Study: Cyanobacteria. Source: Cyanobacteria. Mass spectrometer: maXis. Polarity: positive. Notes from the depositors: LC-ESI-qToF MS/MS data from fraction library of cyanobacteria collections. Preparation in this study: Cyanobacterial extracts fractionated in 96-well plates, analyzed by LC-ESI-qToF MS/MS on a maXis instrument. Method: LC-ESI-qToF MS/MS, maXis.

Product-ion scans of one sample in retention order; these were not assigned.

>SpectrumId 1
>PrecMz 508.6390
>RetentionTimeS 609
188.1052 <0.47>
191.9342 <0.57>
207.1688 <0.44>
225.7450 <0.43>
226.9500 <0.70>
229.0938 <0.49>
270.3077 <0.45>
284.2977 <0.45>
302.1953 <0.53>
371.1590 <1.00>
387.3960 <0.46>
389.7493 <0.47>
396.4638 <0.47>
413.2825 <0.47>
425.1498 <0.44>
440.1523 <0.56>
463.0047 <0.46>
465.1608 <0.49>

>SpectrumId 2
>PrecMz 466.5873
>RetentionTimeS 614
137.1321 <0.55>
205.0891 <0.67>
226.9544 <1.00>
242.2791 <0.81>
243.9488 <0.57>
262.8810 <0.64>
307.1767 <0.56>
327.3402 <0.48>
341.3360 <0.68>
448.3513 <0.47>
463.2659 <0.71>
463.4715 <0.53>

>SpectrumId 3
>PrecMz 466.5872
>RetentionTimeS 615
158.9623 <0.73>
198.8734 <0.71>
227.0202 <0.82>
242.2825 <0.66>
262.9194 <0.71>
268.9286 <0.64>
305.2822 <0.71>
329.2543 <1.00>
343.1430 <0.77>
353.7881 <0.68>
364.1741 <0.62>
422.3681 <0.93>
423.3829 <0.84>
459.7645 <0.68>
463.3083 <0.84>
463.7752 <0.75>
464.2746 <0.64>

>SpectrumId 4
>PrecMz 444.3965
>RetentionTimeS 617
139.0987 <0.24>
140.1118 <0.19>
221.1050 <0.21>
226.9483 <0.49>
242.9295 <0.25>
243.9453 <0.29>
264.9234 <0.24>
306.8974 <0.19>
308.9014 <0.19>
329.2505 <0.19>
362.3427 <1.00>
363.8663 <0.18>
373.7401 <0.18>
376.3604 <0.18>
384.3193 <0.20>
390.6999 <0.19>
412.3075 <0.21>
441.3194 <0.31>

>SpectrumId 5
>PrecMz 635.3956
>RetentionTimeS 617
158.9636 <0.41>
226.9501 <0.34>
294.9367 <0.11>
362.9296 <0.19>
430.9142 <0.61>
434.2438 <0.16>
461.2324 <0.11>
498.9001 <0.14>
515.2396 <0.11>
534.2549 <0.17>
561.2842 <1.00>
561.9639 <0.11>
562.2863 <0.46>
563.3029 <0.22>
564.2999 <0.16>
606.3030 <0.10>
608.3007 <0.13>
633.4125 <0.25>

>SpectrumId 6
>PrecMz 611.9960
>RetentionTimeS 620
158.9642 <0.39>
226.9515 <0.27>
243.1775 <0.29>
254.2794 <0.22>
283.2588 <0.31>
301.2142 <0.43>
318.2115 <0.20>
320.8516 <0.20>
325.1572 <0.21>
382.8372 <0.20>
424.2006 <0.20>
512.3994 <0.22>
563.4301 <0.22>
593.4375 <0.22>
609.4133 <0.22>
609.4818 <1.00>
610.3510 <0.30>
610.4907 <0.80>

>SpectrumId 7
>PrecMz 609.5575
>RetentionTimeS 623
184.8842 <0.50>
200.9458 <0.42>
214.1534 <0.55>
216.9022 <0.43>
226.9537 <0.81>
282.3184 <1.00>
319.1393 <0.40>
333.2001 <0.47>
338.8389 <0.50>
351.2308 <0.71>
362.9205 <0.45>
372.3897 <0.41>
404.9210 <0.41>
464.2832 <0.47>
474.7947 <0.45>
607.4823 <0.50>
607.5330 <0.59>
607.8911 <0.45>

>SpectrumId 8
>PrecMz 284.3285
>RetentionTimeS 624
111.1196 <0.72>
148.9348 <0.68>
157.9224 <0.91>
179.8704 <0.83>
187.0824 <0.85>
188.0171 <0.74>
189.1640 <0.91>
200.8672 <0.68>
207.1707 <0.68>
213.1387 <0.66>
217.1370 <0.72>
220.0318 <0.68>
233.0794 <1.00>
243.8823 <0.66>
245.8783 <0.77>
266.2588 <0.74>
281.9111 <0.75>

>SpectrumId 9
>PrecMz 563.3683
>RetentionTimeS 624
226.9501 <0.67>
227.9514 <0.21>
362.9273 <0.41>
430.9100 <0.40>
433.1987 <0.61>
433.2551 <0.28>
435.2579 <0.79>
436.2561 <0.23>
447.2153 <0.74>
447.2590 <0.32>
448.2185 <0.28>
461.2315 <0.61>
507.2815 <0.23>
517.2558 <0.28>
532.8594 <0.21>
535.2798 <1.00>
536.3038 <0.94>
553.7711 <0.21>

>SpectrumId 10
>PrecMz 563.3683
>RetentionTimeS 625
158.9644 <0.22>
226.9525 <0.78>
283.2658 <0.16>
362.9315 <0.40>
430.9120 <0.58>
433.2032 <0.27>
434.2440 <0.19>
435.2516 <0.54>
436.2520 <0.22>
447.2178 <0.68>
448.2206 <0.23>
461.2375 <0.33>
462.2362 <0.19>
507.2776 <0.17>
535.2682 <0.97>
535.3045 <1.00>
536.2902 <0.19>
561.4024 <0.17>

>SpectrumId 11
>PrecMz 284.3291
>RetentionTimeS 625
187.1070 <1.00>
189.1676 <0.91>
215.0049 <1.00>

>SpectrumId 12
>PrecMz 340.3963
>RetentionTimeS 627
152.0667 <0.57>
162.9123 <0.54>
226.9507 <0.52>
248.8296 <0.39>
252.2405 <0.39>
270.2577 <0.39>
274.1511 <0.39>
314.2217 <0.48>
316.2318 <0.57>
338.3401 <1.00>

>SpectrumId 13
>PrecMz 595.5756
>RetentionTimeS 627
184.8901 <0.30>
226.9496 <0.67>
235.1315 <0.50>
252.8775 <0.41>
284.1406 <0.31>
284.8219 <0.30>
301.1653 <0.33>
317.2082 <1.00>
318.2094 <0.31>
320.8663 <0.30>
362.9307 <0.51>
480.3005 <0.31>
526.3939 <0.31>
549.2769 <0.75>
593.0797 <0.34>
593.2773 <0.36>
593.4777 <0.61>
593.6322 <0.31>

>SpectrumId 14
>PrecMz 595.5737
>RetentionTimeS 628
158.9628 <0.74>
220.9302 <0.34>
226.9489 <0.59>
231.0669 <0.35>
284.2951 <0.33>
317.1207 <0.33>
317.2083 <1.00>
318.2125 <0.56>
340.3725 <0.37>
353.2449 <0.33>
362.9228 <0.67>
388.8435 <0.44>
458.8596 <0.41>
495.5676 <0.47>
526.7457 <0.33>
550.2908 <0.35>
592.5325 <0.35>
593.2836 <0.58>

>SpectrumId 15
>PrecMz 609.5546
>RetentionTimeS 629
152.1452 <0.30>
226.9510 <0.64>
231.9298 <0.35>
283.3196 <0.30>
327.2241 <0.32>
328.1606 <0.28>
340.9638 <0.27>
351.2321 <1.00>
352.2366 <0.56>
371.1553 <0.49>
388.8609 <0.33>
398.9785 <0.30>
444.8640 <0.31>
472.8850 <0.29>
565.9560 <0.28>
576.8766 <0.35>
606.6390 <0.30>
607.4717 <0.53>

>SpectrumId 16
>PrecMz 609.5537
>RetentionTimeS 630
158.9644 <0.36>
169.1006 <0.38>
184.8882 <0.36>
200.9565 <0.31>
226.9494 <0.33>
239.1052 <0.40>
301.2133 <0.42>
336.9280 <0.43>
344.3187 <0.38>
351.2269 <1.00>
353.2332 <0.32>
473.9762 <0.32>
485.4507 <0.31>
540.4186 <0.36>
577.8751 <0.38>
586.0833 <0.30>
605.9163 <0.30>
607.3719 <0.33>

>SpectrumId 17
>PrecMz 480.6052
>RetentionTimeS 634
177.1643 <0.64>
233.0829 <0.76>
242.2823 <0.90>
254.2936 <1.00>
438.1707 <0.81>
441.3006 <0.67>
442.2894 <0.62>
477.2230 <0.72>
477.4274 <0.72>

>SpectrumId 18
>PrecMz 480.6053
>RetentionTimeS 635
107.9647 <0.36>
155.1768 <0.36>
172.1104 <0.36>
226.9477 <0.35>
256.2960 <0.45>
257.3221 <0.45>
269.1173 <0.42>
277.1806 <0.38>
282.3203 <0.46>
283.2492 <0.50>
364.8875 <0.37>
371.1651 <0.87>
385.2984 <0.42>
441.2951 <1.00>
441.4000 <0.51>
477.3896 <0.36>
478.0153 <0.36>
478.3141 <0.41>

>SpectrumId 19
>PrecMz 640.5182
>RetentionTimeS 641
200.9662 <0.34>
226.9549 <1.00>
242.9264 <0.24>
272.2011 <0.27>
297.0703 <0.29>
301.0930 <0.29>
363.2141 <0.30>
399.2568 <0.27>
498.8883 <0.25>
507.1367 <0.33>
569.4882 <0.24>
606.3533 <0.24>
619.5140 <0.39>
636.7702 <0.30>
637.3277 <0.31>
637.5145 <0.41>
638.4647 <0.58>
638.9733 <0.42>

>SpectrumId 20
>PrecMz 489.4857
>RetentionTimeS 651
136.1174 <0.40>
179.1478 <0.31>
184.8924 <0.33>
200.9545 <0.35>
207.1763 <0.41>
226.9453 <0.53>
357.1329 <0.34>
377.3094 <0.33>
419.7901 <0.39>
420.9446 <0.38>
441.0439 <0.41>
449.2849 <0.46>
451.1679 <0.47>
486.3452 <0.32>
486.4937 <0.36>
486.7929 <0.32>
487.1266 <0.37>
487.3626 <1.00>

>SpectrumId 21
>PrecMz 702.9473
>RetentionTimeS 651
158.9619 <0.45>
226.9509 <1.00>
294.9403 <0.22>
295.9630 <0.10>
321.1403 <0.11>
362.9225 <0.51>
417.2175 <0.11>
430.9166 <0.75>
431.9225 <0.11>
498.8990 <0.37>
499.9073 <0.13>
566.8871 <0.36>
634.8723 <0.17>
657.8735 <0.11>
658.9814 <0.12>
698.9778 <0.12>
699.5392 <0.12>
701.3344 <0.10>

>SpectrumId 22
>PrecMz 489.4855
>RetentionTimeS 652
132.9625 <0.61>
226.9524 <0.45>
230.9244 <0.52>
242.2823 <0.82>
270.3096 <0.57>
319.1396 <0.49>
327.0688 <0.46>
398.8903 <0.43>
399.2043 <0.50>
418.8409 <0.44>
451.3498 <0.45>
483.0554 <0.54>
486.2751 <0.52>
486.3672 <0.43>
487.3286 <0.72>
487.3617 <1.00>

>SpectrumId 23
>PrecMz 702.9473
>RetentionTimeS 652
158.9636 <0.50>
226.9508 <0.81>
227.9548 <0.20>
234.1711 <0.10>
242.9356 <0.10>
294.9353 <0.13>
318.8730 <0.10>
362.9225 <0.40>
430.9123 <1.00>
431.9442 <0.11>
448.2902 <0.13>
498.9025 <0.23>
567.8832 <0.14>
591.3550 <0.12>
634.9877 <0.11>
698.9957 <0.13>
699.4806 <0.28>
700.6225 <0.11>

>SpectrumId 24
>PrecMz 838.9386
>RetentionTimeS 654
158.9638 <0.28>
226.9499 <1.00>
289.1667 <0.08>
294.9420 <0.09>
309.0650 <0.08>
362.9252 <0.35>
430.9173 <0.17>
452.4329 <0.10>
465.2104 <0.09>
522.5917 <0.13>
544.5062 <0.09>
566.8853 <0.25>
634.8809 <0.20>
635.8743 <0.14>
702.8674 <0.10>
703.8715 <0.14>
835.5895 <0.08>
836.6168 <0.11>

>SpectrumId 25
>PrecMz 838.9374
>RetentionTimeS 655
158.9606 <0.21>
160.9703 <0.10>
217.0172 <0.10>
226.9509 <1.00>
228.9607 <0.10>
269.8688 <0.11>
291.1839 <0.10>
294.9410 <0.15>
308.2859 <0.10>
362.9260 <0.28>
430.9147 <0.47>
432.9134 <0.11>
493.9895 <0.10>
566.8868 <0.46>
634.8730 <0.19>
637.0114 <0.11>
702.8649 <0.23>
770.8569 <0.11>

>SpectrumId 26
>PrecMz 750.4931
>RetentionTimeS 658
216.9263 <0.03>
226.9495 <0.09>
236.1458 <0.04>
242.9299 <0.03>
263.1256 <0.03>
279.2019 <0.04>
397.2318 <0.03>
409.2705 <0.03>
468.3235 <0.03>
633.4358 <0.03>
693.3565 <0.07>
695.3431 <0.06>
709.3790 <1.00>
710.3828 <0.30>
711.3802 <0.50>
712.3819 <0.24>
713.3891 <0.05>
746.8408 <0.09>

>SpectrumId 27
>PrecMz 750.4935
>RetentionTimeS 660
191.1766 <0.05>
226.9516 <0.07>
362.9317 <0.04>
430.9119 <0.06>
490.3572 <0.04>
653.3149 <0.06>
693.3477 <0.04>
694.3525 <0.06>
695.3533 <0.05>
708.7305 <0.04>
709.3795 <1.00>
710.3818 <0.41>
711.3793 <0.41>
712.3788 <0.31>
713.3829 <0.06>
746.8486 <0.05>
747.8454 <0.08>
748.7258 <0.07>

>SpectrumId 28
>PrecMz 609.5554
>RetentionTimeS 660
125.9387 <0.11>
132.9951 <0.09>
244.0822 <0.10>
277.2143 <0.09>
282.3138 <0.09>
303.2306 <0.19>
311.2280 <0.10>
326.3147 <0.10>
329.2437 <1.00>
330.2506 <0.29>
333.2056 <0.25>
336.9272 <0.16>
351.2304 <0.18>
352.2329 <0.14>
379.2652 <0.09>
472.9067 <0.20>
606.7169 <0.09>
607.4675 <0.44>

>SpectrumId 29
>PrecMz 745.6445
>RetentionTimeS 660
158.9655 <0.09>
200.9468 <0.06>
242.9240 <0.07>
257.1376 <0.07>
366.9169 <0.07>
430.9200 <0.11>
472.9238 <0.08>
473.9257 <0.06>
489.3602 <0.16>
609.4771 <0.07>
688.6711 <0.07>
708.9510 <0.07>
709.3785 <1.00>
710.3817 <0.11>
732.4989 <0.07>
741.7015 <0.14>
742.6954 <0.08>
743.5408 <0.09>

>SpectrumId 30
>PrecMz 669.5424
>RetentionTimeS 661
95.0490 <0.15>
158.9654 <0.17>
172.8657 <0.15>
226.9502 <1.00>
279.1923 <0.19>
305.1709 <0.20>
362.9263 <0.34>
384.3936 <0.21>
386.2958 <0.16>
430.9137 <0.15>
498.9070 <0.23>
566.8875 <0.36>
661.9909 <0.15>
662.7642 <0.20>
666.9816 <0.17>
667.4909 <0.24>
667.6706 <0.16>
669.5417 <0.19>
